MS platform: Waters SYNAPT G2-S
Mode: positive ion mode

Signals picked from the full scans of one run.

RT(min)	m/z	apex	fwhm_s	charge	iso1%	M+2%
12.52	113.963	4.5e2	3	-	-	-
12.52	141.957	2.1e2	1	-	-	-
12.52	396.540	4.5e2	5	2	48	-
12.53	410.020	2.7e2	1	-	-	-
12.54	396.536	4.2e2	1	-	-	-
12.56	131.928	2.9e2	1	-	-	-
12.57	821.024	2.2e2	4	-	-	-
12.59	113.963	5.1e2	3	-	-	-
12.59	918.180	2.3e2	2	-	-	-
12.59	412.276	3.0e2	3	-	-	-
12.59	437.470	3.2e2	1	-	-	-
12.59	428.032	2.8e2	1	-	-	-
12.60	411.517	3.0e2	4	-	-	-
12.60	341.091	2.6e2	1	-	-	-
12.60	396.535	2.5e2	3	-	-	-
12.61	396.540	3.0e2	4	-	-	-
12.61	412.282	2.6e2	3	-	-	-
12.63	133.928	2.2e2	5	-	-	-
12.64	485.198	2.5e2	1	-	-	-
12.65	437.474	2.8e2	2	2	57	-
12.65	430.290	2.6e2	1	-	-	-
12.65	437.469	2.8e2	3	2	57	-
12.66	98.961	2.4e2	1	-	-	-
12.66	125.985	2.4e2	3	-	-	-
12.67	131.928	2.8e2	6	-	-	-
12.70	411.517	3.4e2	3	-	-	-
12.70	467.191	2.4e2	1	-	-	-
12.72	397.042	2.2e2	2	-	-	-
12.73	411.516	2.6e2	3	-	-	-
12.74	113.964	2.2e2	2	-	-	-
12.76	113.962	5.2e2	1	-	-	-
12.76	98.961	2.2e2	4	-	-	-
12.77	353.244	3.0e2	4	1	32	-
12.80	410.020	2.5e2	3	-	-	-
12.83	104.007	2.7e2	1	-	-	-
12.83	97.967	2.4e2	2	-	-	-
12.84	137.987	3.8e2	2	-	-	-
12.84	125.985	3.0e2	4	-	-	-
12.86	136.060	3.2e2	1	-	-	-
12.86	171.148	2.6e2	1	-	-	-
12.87	412.014	2.3e2	5	-	-	-
12.87	341.089	2.4e2	3	-	-	-
12.87	396.538	4.1e2	1	-	-	-
12.88	139.987	2.6e2	3	-	-	-
12.89	115.956	2.8e2	4	-	-	-
12.92	411.517	4.2e2	3	-	-	-
12.92	467.189	2.4e2	6	1	34	-
12.92	445.575	2.2e2	3	-	-	-
12.92	485.206	2.2e2	3	-	-	-
12.92	136.061	2.1e2	3	-	-	-
12.92	396.540	4.5e2	3	-	-	-
12.93	467.197	2.2e2	3	1	36	-
12.93	410.020	3.4e2	1	-	-	-
12.93	133.927	2.9e2	1	-	-	-
12.93	353.243	2.4e2	4	-	-	-
12.94	459.592	2.7e2	1	-	-	-
12.94	113.963	3.8e2	6	-	-	-
12.94	125.986	3.6e2	2	-	-	-
12.95	279.090	4.8e2	2	-	-	-
12.95	821.027	2.1e2	2	-	-	-
12.97	126.970	2.3e2	1	-	-	-
12.98	97.968	2.6e2	3	-	-	-
12.98	113.963	4.0e2	1	-	-	-
12.98	467.194	3.1e2	4	-	-	-
12.98	171.147	2.4e2	1	-	-	-
12.98	139.986	2.3e2	2	-	-	-
12.99	485.203	2.4e2	2	-	-	-
12.99	410.022	3.3e2	1	-	-	-
12.99	104.008	2.2e2	3	-	-	-
13.00	412.017	2.7e2	2	-	-	-
13.01	98.961	2.5e2	3	-	-	-
13.01	341.092	2.3e2	3	-	-	-
13.02	125.986	3.2e2	4	-	-	-
13.06	437.468	3.5e2	1	-	-	-
13.07	396.538	3.5e2	3	2	50	-
13.07	412.013	3.1e2	3	-	-	-
13.08	141.957	2.2e2	2	-	-	-
13.08	437.974	3.9e2	1	-	-	-
13.09	485.202	2.4e2	1	-	-	-
13.09	410.019	2.3e2	4	-	-	-
13.10	139.987	2.1e2	6	-	-	-
13.10	437.470	4.1e2	1	1	42	-
13.14	437.470	3.0e2	6	-	-	-
13.16	316.248	3.3e2	1	-	-	-
13.16	412.014	3.0e2	1	-	-	-
13.16	104.008	2.6e2	1	-	-	-
13.17	437.974	2.2e2	1	-	-	-
13.17	133.928	2.3e2	4	-	-	-
13.18	131.929	2.5e2	8	-	-	-
13.20	437.973	2.5e2	2	-	-	-
13.20	115.956	3.4e2	3	-	-	-
13.20	411.517	2.9e2	1	-	-	-
13.20	126.971	2.6e2	1	-	-	-
13.22	437.472	4.1e2	5	-	-	-
13.22	97.968	3.1e2	1	-	-	-
13.22	467.189	2.9e2	2	-	-	-
13.24	485.204	2.5e2	5	-	-	-
13.25	397.044	3.0e2	1	-	-	-
13.26	437.474	4.2e2	1	-	-	-
13.26	125.985	2.5e2	1	-	-	-
